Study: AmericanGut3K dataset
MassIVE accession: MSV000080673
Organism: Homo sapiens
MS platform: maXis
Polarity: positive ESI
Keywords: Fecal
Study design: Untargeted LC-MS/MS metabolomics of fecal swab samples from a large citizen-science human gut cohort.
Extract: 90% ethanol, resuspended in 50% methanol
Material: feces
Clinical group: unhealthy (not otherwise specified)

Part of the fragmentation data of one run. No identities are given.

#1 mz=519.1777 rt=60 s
ABUNDANT, > 50 %: 519.1798. LESS ABUNDANT, 10–50 %: 316.1044 244.0807 447.1648. LOW ABUNDANCE, ≤ 10 %: 429.1518 138.0590 346.1162 242.0265 472.0370 326.1133 419.8685 178.1239 327.0998 238.9648.

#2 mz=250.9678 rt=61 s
ABUNDANT, > 50 %: 250.9673. LESS ABUNDANT, 10–50 %: 222.9347 137.0478. LOW ABUNDANCE, ≤ 10 %: 197.0608 222.9697 136.0637 130.1094 247.9414 126.0554 127.0359 204.0096 139.0594 138.0567 206.9938.

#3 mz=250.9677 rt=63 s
ABUNDANT, > 50 %: 250.9673. LESS ABUNDANT, 10–50 %: 222.9371. LOW ABUNDANCE, ≤ 10 %: 221.9454 138.0459 137.0467 222.9700 195.9674 84.0411 131.8674 223.0474 96.0309 192.9826 125.0699 126.0554.

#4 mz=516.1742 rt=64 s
ABUNDANT, > 50 %: 316.1057 447.1579. LESS ABUNDANT, 10–50 %: 346.0658 479.1803 226.0674 456.1079 208.0660 142.9963 285.0999 136.0495 508.1371 284.0872 448.1631 246.0281.

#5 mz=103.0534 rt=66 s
ABUNDANT, > 50 %: 103.0540. LOW ABUNDANCE, ≤ 10 %: 84.9603 77.0394 95.0363.

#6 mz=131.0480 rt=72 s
ABUNDANT, > 50 %: 103.0542. LESS ABUNDANT, 10–50 %: 84.9592 131.0484 104.0580 86.0975. LOW ABUNDANCE, ≤ 10 %: 102.9656 108.9844.

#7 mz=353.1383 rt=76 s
ABUNDANT, > 50 %: 166.0861 188.0675. LESS ABUNDANT, 10–50 %: 190.1075 120.0786 172.0945 102.0540. LOW ABUNDANCE, ≤ 10 %: 320.9330 301.0755 280.9565 131.0492 191.1133 260.0362 351.0623 303.1715.

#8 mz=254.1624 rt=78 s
ABUNDANT, > 50 %: 137.0446. LESS ABUNDANT, 10–50 %: 254.1585 195.1122 238.1156. LOW ABUNDANCE, ≤ 10 %: 167.1190 237.1548 194.1311 239.1167 193.0973 120.0804 126.0716 155.0410 89.0543 125.0667.

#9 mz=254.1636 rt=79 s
ABUNDANT, > 50 %: 137.0462. LESS ABUNDANT, 10–50 %: 254.1618 238.1184 195.1110. LOW ABUNDANCE, ≤ 10 %: 138.0460 167.1188 137.0214 119.0344 125.0349 191.0760 193.1003 99.1146 194.1293 219.1199.

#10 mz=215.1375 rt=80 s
ABUNDANT, > 50 %: 215.1380 116.0689. LESS ABUNDANT, 10–50 %: 171.0827. LOW ABUNDANCE, ≤ 10 %: 198.0845 104.0558 168.1163 169.9315 196.9234 180.0629 157.0485 197.0193.

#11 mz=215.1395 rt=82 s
ABUNDANT, > 50 %: 215.1415. LESS ABUNDANT, 10–50 %: 116.0667 179.1521 150.1111. LOW ABUNDANCE, ≤ 10 %: 171.1532 155.1264 170.0375 158.0264 155.9709 168.1171 164.0084 184.9308 117.0726 130.0856.

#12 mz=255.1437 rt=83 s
ABUNDANT, > 50 %: 238.1180 195.1110. LESS ABUNDANT, 10–50 %: 167.1187 237.0633 168.1173 210.1232 174.9211 211.1087. LOW ABUNDANCE, ≤ 10 %: 229.0381 236.9455 235.9485 125.0740 239.1217 136.0744.

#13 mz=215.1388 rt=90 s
ABUNDANT, > 50 %: 215.1405 116.0696. LOW ABUNDANCE, ≤ 10 %: 117.0731 181.0051 162.0082 158.9303 211.0424 164.9231 144.0989 191.1225 193.0050.

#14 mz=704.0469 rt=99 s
ABUNDANT, > 50 %: 644.0053. LESS ABUNDANT, 10–50 %: 645.0181 272.9409. LOW ABUNDANCE, ≤ 10 %: 413.9599 602.0201 341.8512 678.0205 83.0214 278.9906 332.0552 537.1191 86.0955 582.7789 633.4980.

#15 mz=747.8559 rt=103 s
ABUNDANT, > 50 %: 528.8736 656.7869. LESS ABUNDANT, 10–50 %: 747.8480 301.9352 529.8804 129.0514 300.9683 257.9408 657.7911 644.0013 706.0059 694.4549 277.1279 170.0855.

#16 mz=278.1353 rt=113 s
ABUNDANT, > 50 %: 158.0124 260.1447 138.0618 130.0846 245.9596 188.1277 98.0960 221.1188 87.0308 200.0271. LESS ABUNDANT, 10–50 %: 145.0717 191.0832 222.9478 188.9940.

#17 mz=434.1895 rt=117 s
ABUNDANT, > 50 %: 434.1869. LESS ABUNDANT, 10–50 %: 169.0976 392.1814 201.0636 127.0875 159.0597 323.1597. LOW ABUNDANCE, ≤ 10 %: 239.1905 245.0318 276.0696 169.2102 127.0713 185.1565 202.0927.

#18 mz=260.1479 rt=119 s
ABUNDANT, > 50 %: 214.1441 260.1501. LESS ABUNDANT, 10–50 %: 140.0697 215.1383 126.0535 117.1034. LOW ABUNDANCE, ≤ 10 %: 243.1672 216.1222 128.0704 144.0842 129.0716 112.0763 196.1339 216.0349.

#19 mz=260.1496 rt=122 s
ABUNDANT, > 50 %: 214.1440 260.1519. LESS ABUNDANT, 10–50 %: 140.0692 128.0715 196.1313. LOW ABUNDANCE, ≤ 10 %: 215.1523 201.0468 144.0630 133.1049 132.1026 86.0977 101.0613 160.0640 242.0484.

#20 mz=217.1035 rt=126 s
ABUNDANT, > 50 %: 217.1033. LOW ABUNDANCE, ≤ 10 %: 111.1047 130.0730 189.0968 117.0744 129.1001 170.0374 189.1206 170.9650 191.0526 100.0427 112.9904 86.0958 98.0952.

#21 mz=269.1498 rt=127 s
ABUNDANT, > 50 %: 269.1476. LESS ABUNDANT, 10–50 %: 222.1098. LOW ABUNDANCE, ≤ 10 %: 169.0977 148.0748 147.0418 164.0425 251.0128 143.0790 212.1374 126.0514 178.9436 155.0687 223.1102 235.9303.

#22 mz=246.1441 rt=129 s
ABUNDANT, > 50 %: 246.1451. LESS ABUNDANT, 10–50 %: 101.0587. LOW ABUNDANCE, ≤ 10 %: 104.0535 124.9948 84.0833 232.1133 222.1467 116.0745 199.0126 229.1335 127.0851 234.0153 142.0938 87.0447.

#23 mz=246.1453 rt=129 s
ABUNDANT, > 50 %: 246.1447. LESS ABUNDANT, 10–50 %: 225.1235. LOW ABUNDANCE, ≤ 10 %: 104.0583 230.0818 101.0637 228.1218 183.1107 125.0733 163.1189 200.1116 118.0849 130.0878 227.9358 84.9580.

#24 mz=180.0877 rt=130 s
ABUNDANT, > 50 %: 180.0884. LESS ABUNDANT, 10–50 %: 165.0643. LOW ABUNDANCE, ≤ 10 %: 138.0490 137.0441 83.0848 161.0976 148.0637 120.0544 165.0466 123.0416.

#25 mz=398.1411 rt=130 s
ABUNDANT, > 50 %: 268.0779. LESS ABUNDANT, 10–50 %: 147.0562 380.1325 398.1406 269.0822 118.0318 167.0265 148.8537 151.9835 163.1104 191.0457 270.0697 303.2411. LOW ABUNDANCE, ≤ 10 %: 164.0682.

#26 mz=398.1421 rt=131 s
ABUNDANT, > 50 %: 268.0777 147.0590. LESS ABUNDANT, 10–50 %: 381.1367 380.1290 151.9822 270.0737 398.1379 197.0453 195.1092 269.0759. LOW ABUNDANCE, ≤ 10 %: 361.3310 396.2207 186.1111 332.0757.

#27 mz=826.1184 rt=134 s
ABUNDANT, > 50 %: 622.0291. LESS ABUNDANT, 10–50 %: 205.0955 188.0709 623.0334. LOW ABUNDANCE, ≤ 10 %: 206.1006 146.0598 540.0067 189.0749 624.0332 159.0918 477.9890 487.1360 476.0016 414.9773.

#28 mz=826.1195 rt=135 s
ABUNDANT, > 50 %: 622.0288. LESS ABUNDANT, 10–50 %: 205.0977 188.0714 623.0316. LOW ABUNDANCE, ≤ 10 %: 540.0067 206.0990 146.0594 558.0179 475.9914 331.9524 477.9937 624.0197 289.9432 291.9377.

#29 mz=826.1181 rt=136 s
ABUNDANT, > 50 %: 622.0291. LESS ABUNDANT, 10–50 %: 205.0964 188.0698 623.0327. LOW ABUNDANCE, ≤ 10 %: 540.0068 146.0600 558.0123 206.0982 477.9924 331.9536 455.9911 189.0747 415.9706 351.9600.

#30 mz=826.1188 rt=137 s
ABUNDANT, > 50 %: 622.0289. LESS ABUNDANT, 10–50 %: 205.0979 188.0705 623.0338. LOW ABUNDANCE, ≤ 10 %: 540.0042 206.1012 189.0724 146.0603 558.0144 455.9921 331.9555 477.9904 144.0815 393.9706.

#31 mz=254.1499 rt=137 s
ABUNDANT, > 50 %: 195.1127 254.1514. LESS ABUNDANT, 10–50 %: 196.1130 167.1166. LOW ABUNDANCE, ≤ 10 %: 212.1374 207.1250 194.1354 239.1467 186.0457 208.1001 235.1090 128.1060 161.0746 154.0712.

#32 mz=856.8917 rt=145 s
ABUNDANT, > 50 %: 775.8642 776.3635. LESS ABUNDANT, 10–50 %: 757.8510 652.7877 766.8658 767.3541 501.8887 634.7698 653.7968 743.8659 145.0508 510.8569 758.3566 775.7861.

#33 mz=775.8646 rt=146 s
ABUNDANT, > 50 %: 757.8582 775.8658 766.8585 758.3592. LESS ABUNDANT, 10–50 %: 652.7900 745.8580 743.8654 748.8522 767.3538 374.9789 736.8538 451.8222 92.0716 758.8627.

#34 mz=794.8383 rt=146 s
ABUNDANT, > 50 %: 794.8412. LESS ABUNDANT, 10–50 %: 652.7959 730.8776. LOW ABUNDANCE, ≤ 10 %: 731.3909 166.8643 587.7198 725.8365 744.8555 786.8430 492.7919 541.8420 469.8673 655.3303 712.9128.

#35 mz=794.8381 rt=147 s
ABUNDANT, > 50 %: 794.8404. LESS ABUNDANT, 10–50 %: 166.8670 652.7994. LOW ABUNDANCE, ≤ 10 %: 730.8853 731.3828 777.8168 528.8745 787.8480 411.8354 213.0688 524.8806 467.7883 722.3948 657.9119.

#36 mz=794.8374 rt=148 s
ABUNDANT, > 50 %: 794.8383. LESS ABUNDANT, 10–50 %: 652.7900 528.8774 731.4004 764.8362 730.8885. LOW ABUNDANCE, ≤ 10 %: 712.9171 491.7917 787.3597 600.8862 587.7249 634.7986 374.9864 596.8582.

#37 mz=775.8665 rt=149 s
ABUNDANT, > 50 %: 757.8524 775.8632 766.8605. LESS ABUNDANT, 10–50 %: 652.7920 758.3519 92.0719 767.3573 634.8010 743.8677 745.8474 758.8688 754.8488 748.8453 767.8683.

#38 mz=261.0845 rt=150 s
ABUNDANT, > 50 %: 261.0819. LOW ABUNDANCE, ≤ 10 %: 242.1362 233.0874 86.0600 101.1057 225.0823 236.1535 142.0576 177.0625 243.1436 149.0956 202.0510 145.0920 196.1397.

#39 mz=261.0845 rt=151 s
ABUNDANT, > 50 %: 261.0858. LESS ABUNDANT, 10–50 %: 233.0861. LOW ABUNDANCE, ≤ 10 %: 178.0468 141.1034 129.0664 101.0169 120.0882 161.1311 136.0705 145.0625 225.0699 233.0480 241.1040 167.9844.

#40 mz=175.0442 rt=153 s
ABUNDANT, > 50 %: 175.0438. LESS ABUNDANT, 10–50 %: 155.0464 146.0429. LOW ABUNDANCE, ≤ 10 %: 126.0434 133.0352 113.0351 133.0188 86.0922 142.0342 107.0172 137.0378 135.0477 120.0237 153.0660.

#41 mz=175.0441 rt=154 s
ABUNDANT, > 50 %: 175.0444 155.0465. LESS ABUNDANT, 10–50 %: 146.0430. LOW ABUNDANCE, ≤ 10 %: 145.0166 133.0307 151.0255 86.0941 114.9667 129.1008 82.0184 126.0415 145.9305 145.1726 156.9801.

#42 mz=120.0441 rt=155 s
ABUNDANT, > 50 %: 120.0443. LESS ABUNDANT, 10–50 %: 92.0479. LOW ABUNDANCE, ≤ 10 %: 95.9407 87.9660.

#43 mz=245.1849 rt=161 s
ABUNDANT, > 50 %: 86.0961. LESS ABUNDANT, 10–50 %: 245.1869. LOW ABUNDANCE, ≤ 10 %: 199.1805 230.0237 222.9919 184.0945 133.1036 155.0541 158.1186 152.0548 120.0857 161.1075 83.0827 204.0777.

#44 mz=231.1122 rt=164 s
ABUNDANT, > 50 %: 158.0949 231.1153. LESS ABUNDANT, 10–50 %: 168.0797 214.0878 157.0875 188.0764 208.1179 154.0658 185.1031 143.0712 99.0761. LOW ABUNDANCE, ≤ 10 %: 218.0573 212.9868 140.0485.

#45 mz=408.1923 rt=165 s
ABUNDANT, > 50 %: 408.1920. LESS ABUNDANT, 10–50 %: 349.1829. LOW ABUNDANCE, ≤ 10 %: 350.1853.

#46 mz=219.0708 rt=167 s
ABUNDANT, > 50 %: 219.0703. LESS ABUNDANT, 10–50 %: 190.0672 168.0542 161.0637 146.0410. LOW ABUNDANCE, ≤ 10 %: 139.0513 148.0554 159.0484 126.0435 155.0460 152.0619 84.0819 133.0324 177.0636.

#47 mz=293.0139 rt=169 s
ABUNDANT, > 50 %: 290.9967 293.0115. LESS ABUNDANT, 10–50 %: 275.9736 181.0749 195.0547 210.0788 184.1041 247.9782. LOW ABUNDANCE, ≤ 10 %: 156.0077 167.0596 182.0854 189.0314 276.9734 276.1131.

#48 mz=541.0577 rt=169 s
ABUNDANT, > 50 %: 271.0319. LESS ABUNDANT, 10–50 %: 156.0112 272.0321. LOW ABUNDANCE, ≤ 10 %: 273.0291 157.0122 116.0256 539.2661 373.0813.

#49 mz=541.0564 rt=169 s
ABUNDANT, > 50 %: 271.0323. LESS ABUNDANT, 10–50 %: 156.0115 272.0322. LOW ABUNDANCE, ≤ 10 %: 273.0280 227.0980 116.0266 157.0184 108.0491 274.0312 158.0086 145.0214 378.3218 314.0779 533.2344.

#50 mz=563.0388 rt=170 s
ABUNDANT, > 50 %: 293.0145. LESS ABUNDANT, 10–50 %: 271.0353 294.0169. LOW ABUNDANCE, ≤ 10 %: 295.0106 291.0029 432.7996 436.1320 274.1227 288.0884 149.0249 187.1389 431.3361 429.7242 121.0292.

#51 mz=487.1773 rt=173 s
ABUNDANT, > 50 %: 487.1763. LESS ABUNDANT, 10–50 %: 429.1704. LOW ABUNDANCE, ≤ 10 %: 430.1726 103.0386 431.1837 207.0440 484.1730 421.2338 443.2077 485.2538 339.1035 143.9213 271.1147 485.1700.

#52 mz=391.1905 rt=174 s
ABUNDANT, > 50 %: 391.1852. LESS ABUNDANT, 10–50 %: 273.1164 178.8771 355.9683 255.1523 332.2193. LOW ABUNDANCE, ≤ 10 %: 235.0763 322.9632 240.9886 389.2393 372.2355 375.0827 172.1404 320.0173.

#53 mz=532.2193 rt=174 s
ABUNDANT, > 50 %: 473.1442 532.2181. LESS ABUNDANT, 10–50 %: 474.1447 275.0927 327.0849 513.2670 225.0721. LOW ABUNDANCE, ≤ 10 %: 530.2845 411.1061 260.0751 244.1296 530.2495 140.0738 297.1160.

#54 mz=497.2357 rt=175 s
ABUNDANT, > 50 %: 497.2345 495.2411. LESS ABUNDANT, 10–50 %: 437.2374. LOW ABUNDANCE, ≤ 10 %: 494.2309 293.0151 438.2360 265.0488 132.1643 192.1062 229.1537 312.9421 333.1170 476.1806 120.0852.

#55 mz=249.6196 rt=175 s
ABUNDANT, > 50 %: 227.1067. LESS ABUNDANT, 10–50 %: 233.0734 161.0654 207.0566 189.0430 183.0823 205.0924 145.0157 163.0276 208.0973 196.0833 140.0233 152.0559 97.0726.

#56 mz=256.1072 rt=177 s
ABUNDANT, > 50 %: 256.1078. LESS ABUNDANT, 10–50 %: 161.0640 183.0776 174.0700. LOW ABUNDANCE, ≤ 10 %: 205.0906 227.1048 203.0742 139.0514 239.1527 168.0592 196.0886 159.0497 145.0183 240.8992.

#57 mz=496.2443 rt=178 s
ABUNDANT, > 50 %: 496.2448 437.2361. LESS ABUNDANT, 10–50 %: 438.2401.

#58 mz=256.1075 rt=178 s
ABUNDANT, > 50 %: 256.1069. LESS ABUNDANT, 10–50 %: 146.0397 174.0725 205.0876 239.1503 169.0582 251.0794 196.0875 183.0767 161.0657 195.0896 120.0774 139.0562 141.0804.

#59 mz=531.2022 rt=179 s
ABUNDANT, > 50 %: 531.2015. LESS ABUNDANT, 10–50 %: 473.1988. LOW ABUNDANCE, ≤ 10 %: 474.2007 529.1938 511.1917 528.2094 103.0405 514.2439 487.2130 529.2292 237.0682 133.0827 182.0804 487.2491.

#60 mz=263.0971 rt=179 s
ABUNDANT, > 50 %: 263.0971. LESS ABUNDANT, 10–50 %: 181.0635 225.0892 234.0939 168.0546 212.0809 146.0394 203.0727 139.0540. LOW ABUNDANCE, ≤ 10 %: 183.0763 190.0697 155.0496 159.0502 207.0549.
